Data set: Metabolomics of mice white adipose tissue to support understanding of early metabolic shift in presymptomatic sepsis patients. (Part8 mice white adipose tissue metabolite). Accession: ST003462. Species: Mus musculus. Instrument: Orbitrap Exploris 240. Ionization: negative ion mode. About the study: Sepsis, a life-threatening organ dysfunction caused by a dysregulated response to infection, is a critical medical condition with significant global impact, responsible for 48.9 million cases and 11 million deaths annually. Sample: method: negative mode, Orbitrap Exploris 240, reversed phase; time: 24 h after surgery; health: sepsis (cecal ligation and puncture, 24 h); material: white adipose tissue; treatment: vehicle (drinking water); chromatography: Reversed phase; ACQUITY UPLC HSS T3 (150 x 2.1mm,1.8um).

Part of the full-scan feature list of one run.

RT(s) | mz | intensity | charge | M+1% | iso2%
243 | 193.877 | 3.7e4 | - | - | -
243 | 434.011 | 3.6e4 | - | - | -
243 | 287.957 | 3.4e4 | - | - | -
243 | 185.845 | 3.1e4 | - | - | -
244 | 164.836 | 7.9e4 | - | - | -
244 | 187.861 | 7.8e4 | - | - | -
244 | 339.838 | 6.6e4 | - | - | -
244 | 330.072 | 5.5e4 | - | - | -
244 | 189.858 | 5.1e4 | - | - | -
244 | 248.887 | 4.4e4 | - | - | -
244 | 283.060 | 4.3e4 | - | - | -
244 | 149.887 | 3.1e4 | - | - | -
244 | 153.900 | 5.5e4 | - | - | -
244 | 166.051 | 4.2e4 | - | - | -
244 | 163.929 | 3.6e4 | - | - | -
244 | 398.059 | 3.3e4 | - | - | -
245 | 106.944 | 3.6e4 | - | - | -
249 | 207.919 | 3.2e4 | - | - | -
249 | 320.063 | 5.3e4 | - | - | -
249 | 302.052 | 3.8e4 | - | - | -
251 | 264.981 | 4.3e4 | - | - | -
252 | 275.010 | 1.9e5 | - | - | -
252 | 343.995 | 1.0e5 | 1 | 19 | -
252 | 276.018 | 7.9e4 | - | - | -
252 | 205.936 | 5.1e4 | - | - | -
252 | 342.997 | 4.5e4 | - | - | -
252 | 117.936 | 4.3e4 | - | - | -
252 | 596.882 | 4.2e4 | - | - | -
254 | 199.899 | 1.9e5 | - | - | -
254 | 153.912 | 1.6e5 | - | - | -
254 | 210.879 | 5.2e4 | - | - | -
255 | 129.936 | 1.9e5 | - | - | -
255 | 163.847 | 1.8e5 | - | - | -
255 | 123.902 | 1.7e5 | - | - | -
255 | 219.863 | 1.7e5 | - | - | -
255 | 187.874 | 1.6e5 | - | - | -
255 | 179.936 | 1.5e5 | - | - | -
255 | 209.834 | 1.4e5 | - | - | -
255 | 129.867 | 1.3e5 | - | - | -
255 | 133.907 | 1.3e5 | - | - | -
255 | 189.871 | 1.1e5 | - | - | -
255 | 173.926 | 9.9e4 | - | - | -
255 | 144.923 | 9.4e4 | 1 | 13 | -
255 | 213.873 | 9.4e4 | - | - | -
255 | 275.919 | 8.6e4 | - | - | -
255 | 91.912 | 8.6e4 | - | - | -
255 | 123.878 | 8.4e4 | - | - | -
255 | 242.887 | 7.0e4 | - | - | -
255 | 265.890 | 7.0e4 | - | - | -
255 | 143.884 | 6.9e4 | - | - | -
255 | 169.907 | 6.3e4 | - | - | -
255 | 141.912 | 6.0e4 | - | - | -
255 | 165.844 | 5.5e4 | - | - | -
255 | 155.910 | 5.1e4 | - | - | -
255 | 171.879 | 5.0e4 | - | - | -
255 | 119.907 | 4.5e4 | - | - | -
255 | 295.882 | 4.2e4 | - | - | -
255 | 157.863 | 4.1e4 | - | - | -
255 | 285.853 | 3.4e4 | - | - | -
255 | 238.875 | 1.3e5 | - | - | -
255 | 293.885 | 1.2e5 | - | - | -
255 | 220.909 | 5.7e4 | - | - | -
255 | 240.872 | 4.8e4 | - | - | -
255 | 309.856 | 4.5e4 | - | - | -
256 | 101.941 | 1.8e5 | - | - | -
256 | 248.904 | 1.2e5 | - | - | -
256 | 352.854 | 1.1e5 | - | - | -
256 | 252.916 | 9.4e4 | - | - | -
256 | 498.785 | 8.7e4 | 1 | 21 | 61
256 | 463.793 | 6.2e4 | 1 | 22 | -
256 | 496.790 | 5.3e4 | - | - | -
256 | 654.720 | 3.5e4 | 1 | 36 | -
256 | 93.909 | 3.5e4 | - | - | -
256 | 315.864 | 3.5e4 | - | - | -
256 | 646.686 | 3.2e4 | - | - | -
257 | 511.793 | 1.6e5 | 1 | 26 | -
257 | 143.935 | 1.6e5 | - | - | -
257 | 223.902 | 1.5e5 | - | - | -
257 | 656.715 | 1.5e5 | 1 | 30 | 14
257 | 162.893 | 1.4e5 | - | - | -
257 | 465.787 | 1.3e5 | 1 | 36 | 16
257 | 303.913 | 1.1e5 | - | - | -
257 | 160.893 | 1.1e5 | - | - | -
257 | 453.786 | 9.7e4 | 1 | 17 | 40
257 | 461.795 | 5.3e4 | 1 | 27 | -
257 | 190.888 | 5.1e4 | - | - | -
257 | 146.931 | 4.9e4 | - | - | -
257 | 188.888 | 4.7e4 | - | - | -
257 | 158.893 | 4.5e4 | - | - | -
257 | 469.781 | 4.1e4 | - | - | -
257 | 611.717 | 4.0e4 | 1 | 38 | 44
257 | 187.889 | 3.6e4 | - | - | -
257 | 159.894 | 8.4e4 | - | - | -
257 | 156.895 | 7.4e4 | - | - | -
257 | 164.895 | 6.1e4 | - | - | -
257 | 263.866 | 5.0e4 | - | - | -
257 | 161.894 | 4.7e4 | - | - | -
257 | 455.758 | 4.0e4 | - | - | -
257 | 305.861 | 3.5e4 | - | - | -
258 | 232.930 | 1.5e5 | - | - | -
258 | 234.928 | 9.2e4 | - | - | -
258 | 255.936 | 3.7e4 | - | - | -
259 | 239.903 | 1.6e5 | - | - | -
259 | 257.914 | 9.5e4 | - | - | -
259 | 380.886 | 7.0e4 | - | - | -
259 | 325.959 | 5.0e4 | - | - | -
259 | 274.973 | 4.8e4 | - | - | -
259 | 397.889 | 4.7e4 | - | - | -
259 | 285.909 | 3.7e4 | - | - | -
259 | 426.892 | 3.4e4 | - | - | -
259 | 497.814 | 3.4e4 | - | - | -
259 | 526.817 | 3.1e4 | - | - | -
259 | 279.954 | 6.8e4 | - | - | -
259 | 234.956 | 6.1e4 | - | - | -
260 | 241.884 | 8.2e4 | - | - | -
260 | 251.913 | 6.7e4 | - | - | -
260 | 261.942 | 6.4e4 | - | - | -
261 | 243.881 | 3.9e4 | - | - | -
262 | 75.009 | 4.1e4 | - | - | -
263 | 328.828 | 4.4e4 | - | - | -
264 | 338.859 | 8.8e4 | - | - | -
264 | 137.036 | 2.0e5 | - | - | -
264 | 283.856 | 6.5e4 | - | - | -
264 | 253.965 | 5.6e4 | - | - | -
264 | 285.853 | 4.7e4 | - | - | -
265 | 262.087 | 3.6e4 | - | - | -
266 | 217.119 | 6.3e4 | - | - | -
266 | 488.650 | 5.4e4 | - | - | -
267 | 324.989 | 1.3e5 | - | - | -
267 | 180.067 | 1.0e5 | - | - | -
267 | 325.997 | 8.3e4 | - | - | -
267 | 350.937 | 6.6e4 | - | - | -
267 | 360.965 | 6.0e4 | - | - | -
267 | 352.934 | 4.7e4 | - | - | -
267 | 340.908 | 4.3e4 | - | - | -
267 | 342.905 | 3.9e4 | - | - | -
267 | 98.907 | 3.6e4 | - | - | -
269 | 165.844 | 5.4e4 | - | - | -
269 | 219.081 | 3.5e4 | - | - | -
269 | 201.889 | 3.4e4 | - | - | -
270 | 163.847 | 1.8e5 | - | - | -
270 | 161.850 | 1.6e5 | - | - | -
270 | 209.834 | 1.4e5 | - | - | -
270 | 211.918 | 8.4e4 | - | - | -
270 | 228.846 | 6.4e4 | - | - | -
270 | 199.805 | 4.9e4 | - | - | -
271 | 197.808 | 8.9e4 | - | - | -
271 | 195.811 | 6.4e4 | - | - | -
272 | 305.921 | 1.6e5 | - | - | -
272 | 225.909 | 1.4e5 | - | - | -
272 | 254.924 | 8.1e4 | - | - | -
272 | 252.908 | 7.9e4 | - | - | -
272 | 307.918 | 3.8e4 | - | - | -
272 | 364.890 | 3.1e4 | - | - | -
272 | 192.936 | 2.0e5 | - | - | -
272 | 260.940 | 1.4e5 | - | - | -
272 | 348.895 | 1.4e5 | - | - | -
272 | 287.916 | 1.3e5 | - | - | -
272 | 202.965 | 1.3e5 | - | - | -
272 | 315.950 | 1.2e5 | - | - | -
272 | 235.937 | 1.1e5 | - | - | -
272 | 195.941 | 9.2e4 | - | - | -
272 | 393.893 | 8.0e4 | - | - | -
272 | 245.967 | 6.8e4 | - | - | -
272 | 405.929 | 6.7e4 | - | - | -
272 | 158.975 | 6.3e4 | - | - | -
272 | 264.953 | 6.2e4 | - | - | -
272 | 194.933 | 6.0e4 | - | - | -
272 | 297.945 | 5.9e4 | - | - | -
272 | 360.895 | 5.5e4 | - | - | -
272 | 350.895 | 5.1e4 | - | - | -
272 | 289.913 | 4.9e4 | - | - | -
272 | 191.020 | 4.7e4 | - | - | -
273 | 157.872 | 1.8e5 | - | - | -
273 | 126.881 | 1.8e5 | - | - | -
273 | 136.863 | 1.4e5 | - | - | -
273 | 191.014 | 6.5e4 | - | - | -
273 | 383.864 | 5.0e4 | - | - | -
273 | 210.885 | 4.5e4 | - | - | -
273 | 212.882 | 4.3e4 | - | - | -
273 | 494.825 | 3.9e4 | - | - | -
273 | 178.880 | 3.6e4 | - | - | -
274 | 245.114 | 3.9e4 | - | - | -
275 | 265.019 | 1.8e5 | - | - | -
275 | 250.922 | 1.6e5 | - | - | -
275 | 286.928 | 1.2e5 | - | - | -
275 | 313.959 | 1.2e5 | - | - | -
275 | 108.020 | 8.2e4 | - | - | -
275 | 276.899 | 8.0e4 | - | - | -
275 | 303.930 | 5.0e4 | - | - | -
275 | 278.896 | 5.0e4 | - | - | -
275 | 341.954 | 4.5e4 | - | - | -
275 | 318.939 | 4.5e4 | - | - | -
275 | 288.925 | 4.4e4 | - | - | -
275 | 442.887 | 4.1e4 | - | - | -
275 | 250.951 | 4.1e4 | - | - | -
275 | 152.023 | 3.9e4 | - | - | -
276 | 442.157 | 7.3e4 | - | - | -
277 | 102.933 | 6.2e4 | - | - | -
277 | 403.904 | 2.0e5 | - | - | -
